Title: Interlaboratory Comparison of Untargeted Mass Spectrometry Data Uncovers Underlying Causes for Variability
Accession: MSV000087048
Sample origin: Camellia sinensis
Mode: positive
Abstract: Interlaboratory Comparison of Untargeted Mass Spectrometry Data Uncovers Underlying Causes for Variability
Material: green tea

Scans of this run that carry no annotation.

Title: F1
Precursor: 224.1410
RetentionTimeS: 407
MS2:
60.0809 2.0%
79.0552 6.7%
91.0562 3.0%
93.0707 35.0%
94.0734 2.2%
99.9699 3.8%
100.1103 3.3%
101.9508 38.4%
119.0524 2.9%
121.0653 26.5%
122.0676 3.0%
138.9736 2.1%
141.9332 2.7%
142.9762 4.6%
165.0550 100.0%
166.0472 2.3%
166.0601 10.5%
182.9627 2.6%
//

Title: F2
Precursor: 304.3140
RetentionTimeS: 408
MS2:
91.0550 52.6%
139.0418 20.3%
156.8960 5.4%
160.0010 3.9%
163.0418 6.0%
200.0649 4.4%
212.2372 100.0%
213.2429 17.7%
219.0797 4.4%
223.1021 3.9%
227.1093 4.6%
//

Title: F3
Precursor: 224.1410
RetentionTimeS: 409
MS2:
60.0791 2.3%
79.0557 5.4%
91.0555 2.2%
93.0704 23.8%
94.0733 3.1%
99.9701 7.6%
100.1122 5.3%
101.9495 37.0%
119.0498 2.5%
121.0641 19.9%
141.9570 2.6%
142.9748 3.5%
143.9587 2.7%
165.0545 100.0%
166.0576 10.1%
166.0694 2.6%
167.0546 2.9%
182.9604 2.7%
//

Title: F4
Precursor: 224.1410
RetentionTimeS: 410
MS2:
58.0657 4.6%
60.0798 3.0%
79.0543 8.8%
83.0858 3.9%
91.0544 6.0%
93.0709 32.4%
94.0736 4.3%
99.9696 9.4%
100.1122 3.4%
101.9503 33.3%
119.0472 3.5%
121.0657 30.8%
122.0697 3.0%
142.9771 7.3%
165.0553 100.0%
166.0577 11.6%
182.9625 2.7%
207.0348 2.3%
//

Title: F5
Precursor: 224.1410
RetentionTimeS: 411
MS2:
60.0816 2.8%
79.0561 7.5%
93.0702 33.5%
94.0756 4.7%
99.9703 3.7%
100.1121 3.7%
101.9511 27.7%
119.0499 4.3%
121.0652 39.5%
122.0681 3.9%
137.9648 4.6%
138.9686 2.2%
143.1176 2.2%
165.0553 100.0%
166.0569 10.4%
179.1294 2.1%
//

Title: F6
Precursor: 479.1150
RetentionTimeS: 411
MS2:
139.0361 34.8%
157.1072 33.2%
176.1205 22.2%
273.1843 28.3%
288.2240 20.0%
319.0444 21.6%
328.0595 26.8%
354.2792 22.3%
371.0392 20.8%
396.0954 19.7%
396.1091 43.4%
397.1273 42.0%
402.0558 82.4%
427.3563 19.6%
441.2905 100.0%
442.3043 21.2%
//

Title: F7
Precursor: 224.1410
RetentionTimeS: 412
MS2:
58.0663 3.1%
79.0538 4.5%
91.0568 2.2%
93.0703 37.9%
99.9678 3.1%
100.1128 6.6%
101.9496 27.8%
119.0407 2.7%
119.0514 2.7%
121.0645 23.0%
141.9348 2.2%
142.9800 3.8%
165.0553 100.0%
166.0581 8.3%
182.9612 5.2%
//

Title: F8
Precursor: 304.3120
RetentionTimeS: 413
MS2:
91.0538 44.7%
94.0406 10.0%
139.0409 100.0%
146.1063 13.0%
151.0437 31.6%
157.1042 8.0%
169.0476 9.0%
170.0595 7.9%
181.0582 7.7%
212.2371 96.2%
213.2381 36.1%
218.0959 7.7%
223.1021 12.5%
231.2082 17.4%
244.0892 9.2%
247.1716 29.5%
259.0749 8.5%
262.2517 7.7%
//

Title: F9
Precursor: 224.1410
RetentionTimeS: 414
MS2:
58.0643 4.0%
60.0811 2.1%
79.0545 9.7%
83.0844 3.3%
93.0699 29.2%
95.0860 2.1%
99.9680 3.3%
100.1133 5.5%
101.9508 37.5%
119.0471 2.7%
121.0650 30.3%
122.0699 3.0%
137.9655 2.1%
138.9671 2.7%
142.9778 3.5%
165.0547 100.0%
166.0577 13.3%
//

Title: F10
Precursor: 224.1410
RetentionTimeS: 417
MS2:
58.0650 3.5%
79.0552 7.8%
93.0714 28.2%
94.0746 7.0%
100.1119 3.9%
101.9504 30.0%
102.9265 3.2%
119.0502 3.5%
121.0649 26.1%
137.0529 2.4%
137.9690 6.1%
138.9720 3.5%
141.9352 2.5%
142.9754 2.8%
165.0558 100.0%
166.0588 7.0%
207.0304 7.7%
208.0327 3.4%
//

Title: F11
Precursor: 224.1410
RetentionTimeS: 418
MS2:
58.0650 2.6%
79.0544 7.8%
91.0550 2.5%
93.0705 30.1%
94.0728 4.3%
99.9688 2.1%
100.1141 7.5%
101.9497 25.9%
119.0502 2.7%
121.0659 31.6%
138.9717 5.9%
165.0549 100.0%
166.0583 7.7%
167.0619 2.5%
182.9631 3.3%
207.0325 8.7%
208.0304 2.3%
//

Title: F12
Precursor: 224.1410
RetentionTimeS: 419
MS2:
58.0653 3.4%
60.0810 2.5%
79.0539 9.5%
91.0556 2.9%
93.0705 44.6%
94.0730 3.7%
99.9702 4.4%
101.9505 31.5%
119.0486 3.9%
121.0660 37.0%
122.0672 2.7%
125.0682 2.6%
137.9699 2.7%
138.9691 2.8%
165.0545 100.0%
166.0591 12.1%
167.0630 2.3%
182.9545 2.2%
//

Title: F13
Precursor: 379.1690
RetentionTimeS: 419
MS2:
85.0643 9.7%
119.0508 100.0%
120.0553 9.7%
185.1276 5.2%
190.9639 9.7%
197.1150 5.1%
211.1156 4.2%
213.0785 4.0%
221.1129 18.9%
222.1167 5.4%
267.0609 4.7%
276.0651 13.8%
284.8863 5.5%
295.0919 5.1%
297.1347 4.0%
331.2802 5.0%
338.1811 7.5%
359.1681 6.8%
//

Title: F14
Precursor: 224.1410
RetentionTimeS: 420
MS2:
58.0667 2.2%
60.0814 4.1%
79.0556 4.5%
93.0697 25.0%
99.9691 3.6%
100.1138 7.9%
101.9504 26.4%
103.0533 2.5%
119.0482 4.1%
121.0661 30.6%
125.0766 2.6%
137.9664 2.8%
138.9713 5.4%
142.9763 4.4%
165.0561 100.0%
166.0584 12.1%
//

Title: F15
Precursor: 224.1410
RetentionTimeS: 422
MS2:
58.0673 2.5%
79.0549 5.1%
83.0854 2.8%
91.0536 4.6%
93.0708 33.7%
99.9713 3.2%
100.1114 3.1%
101.9498 29.4%
119.0503 3.4%
121.0659 37.3%
122.0676 3.2%
138.9701 2.5%
141.9353 2.3%
142.9800 2.5%
143.1189 3.2%
144.1440 3.2%
165.0554 100.0%
166.0607 9.1%
//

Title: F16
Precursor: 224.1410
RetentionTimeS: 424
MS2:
58.0643 4.5%
60.0794 3.0%
79.0559 7.1%
91.0564 3.4%
93.0701 30.5%
97.1021 2.5%
99.9714 5.0%
100.1127 6.9%
101.9505 26.4%
119.0526 6.8%
121.0662 32.8%
137.9650 3.5%
141.9389 3.0%
142.9774 4.4%
144.1382 10.0%
165.0561 100.0%
166.0592 8.5%
182.9624 3.3%
//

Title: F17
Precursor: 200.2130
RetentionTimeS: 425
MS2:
69.0695 27.5%
71.0836 28.9%
72.0421 17.2%
74.0978 32.8%
76.9383 21.6%
81.0705 35.5%
83.0906 16.0%
85.0990 23.4%
100.0770 15.2%
102.0948 14.6%
109.9676 15.4%
116.1164 22.7%
117.9600 100.0%
135.0299 14.9%
138.1409 21.2%
145.1011 19.3%
158.9672 28.1%
160.9514 16.8%
//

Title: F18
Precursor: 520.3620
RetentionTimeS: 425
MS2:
104.1074 62.8%
105.1103 3.3%
184.0737 100.0%
185.0785 4.6%
258.1115 3.5%
337.2724 2.5%
502.3298 28.8%
503.3313 6.2%
//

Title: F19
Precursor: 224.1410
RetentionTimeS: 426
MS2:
58.0648 5.5%
60.0805 2.5%
79.0552 5.4%
91.0554 3.0%
93.0711 39.4%
94.0733 2.8%
99.9698 2.7%
100.1108 2.8%
101.9487 17.9%
119.0503 3.9%
120.0521 2.3%
121.0655 32.2%
122.0692 2.2%
142.9769 3.3%
165.0555 100.0%
166.0584 6.3%
182.9623 2.3%
//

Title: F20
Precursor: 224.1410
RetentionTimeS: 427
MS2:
58.0665 2.3%
60.0800 2.9%
79.0544 8.7%
91.0536 2.2%
93.0719 28.6%
101.9503 22.2%
121.0646 22.1%
141.9330 2.1%
165.0549 100.0%
166.0606 9.0%
182.9654 2.2%
//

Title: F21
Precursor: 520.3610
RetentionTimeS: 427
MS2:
104.1060 64.1%
120.0529 4.3%
177.1190 4.3%
184.0749 100.0%
185.0762 10.7%
204.0075 6.7%
225.0907 4.3%
282.0491 8.2%
343.1320 16.2%
390.1207 4.9%
396.1168 20.2%
398.1117 20.4%
399.1366 3.8%
416.1220 6.1%
443.4066 3.9%
502.3163 19.3%
502.3426 7.5%
503.3356 4.6%
//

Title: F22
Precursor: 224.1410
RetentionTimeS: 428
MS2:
58.0647 5.5%
60.0805 2.1%
79.0548 8.8%
91.0540 2.0%
93.0709 41.1%
94.0727 2.2%
100.1151 3.1%
101.9500 22.3%
119.0486 4.5%
120.0547 2.3%
121.0654 32.3%
122.0695 2.7%
137.9610 2.2%
138.9724 2.7%
165.0550 100.0%
166.0583 6.8%
//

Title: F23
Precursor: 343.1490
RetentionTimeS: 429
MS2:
88.0757 22.0%
91.0551 5.5%
106.0856 6.8%
135.1180 6.0%
153.0192 4.8%
155.0641 5.6%
175.0372 5.1%
211.2050 9.7%
222.9722 11.5%
240.2311 100.0%
241.2347 15.2%
283.2621 10.9%
283.2769 10.0%
297.2946 8.6%
305.2144 6.9%
305.2451 15.4%
327.1813 5.6%
343.1512 9.2%
//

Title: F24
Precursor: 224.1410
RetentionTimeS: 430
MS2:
79.0554 6.8%
91.0528 2.8%
93.0709 31.5%
94.0728 2.2%
98.9598 2.3%
99.9711 3.5%
100.1144 3.0%
101.9503 13.9%
119.0505 2.4%
121.0656 26.4%
122.0683 2.4%
142.9787 4.2%
165.0557 100.0%
166.0610 9.9%
182.9608 2.5%
//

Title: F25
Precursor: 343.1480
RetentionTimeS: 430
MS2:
88.0762 38.3%
91.0536 10.4%
106.0858 7.5%
107.0900 3.8%
143.0935 4.3%
202.0625 4.3%
211.2067 4.9%
222.9673 15.7%
225.0881 3.8%
240.2328 100.0%
241.2334 16.0%
254.2466 3.6%
265.1596 4.2%
271.0303 3.8%
283.2631 36.3%
296.2954 3.7%
305.2430 5.8%
324.2041 3.8%
//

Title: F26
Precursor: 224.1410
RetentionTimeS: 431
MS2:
58.0660 2.5%
79.0548 7.8%
91.0557 2.8%
93.0706 27.0%
100.1107 4.7%
101.9503 26.7%
119.0493 2.8%
120.0542 2.8%
121.0663 22.7%
122.0691 5.7%
137.9634 3.5%
165.0553 100.0%
166.0613 5.8%
//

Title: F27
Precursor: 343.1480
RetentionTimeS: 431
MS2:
88.0768 57.3%
106.0854 9.5%
200.1404 6.8%
211.1999 22.1%
222.9799 11.1%
240.2319 100.0%
240.9919 5.2%
241.2379 19.8%
254.2473 11.9%
255.2296 6.2%
263.9994 4.8%
283.2649 36.4%
284.2686 15.3%
306.1607 4.7%
325.2107 5.3%
326.3108 7.7%
327.1826 7.3%
327.2666 5.1%
//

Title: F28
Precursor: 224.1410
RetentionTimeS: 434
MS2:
60.0813 3.8%
79.0549 4.2%
91.0560 2.4%
93.0705 29.7%
94.0731 3.0%
98.9608 2.0%
99.9692 3.7%
100.1126 3.3%
101.9511 29.3%
113.9384 2.2%
119.0488 4.8%
121.0654 27.9%
137.9657 3.7%
138.9744 5.5%
142.9778 3.1%
165.0556 100.0%
166.0583 7.4%
182.9605 4.5%
//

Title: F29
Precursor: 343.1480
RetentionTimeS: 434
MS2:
57.0707 6.1%
83.0850 11.6%
88.0739 40.2%
113.0965 8.5%
185.1309 7.2%
194.1162 6.7%
211.2077 24.3%
222.9728 17.9%
240.2328 100.0%
241.2354 29.7%
254.2463 26.8%
261.1259 7.1%
283.2657 28.2%
284.2593 22.0%
297.3023 8.3%
298.3064 6.9%
301.0706 9.4%
303.1656 5.8%
//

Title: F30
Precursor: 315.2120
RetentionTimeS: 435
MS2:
145.0679 4.1%
147.0786 2.6%
187.1127 100.0%
188.1138 15.6%
199.1108 5.7%
213.1310 3.2%
227.1432 5.7%
227.1815 2.2%
269.1887 14.7%
273.1478 3.0%
//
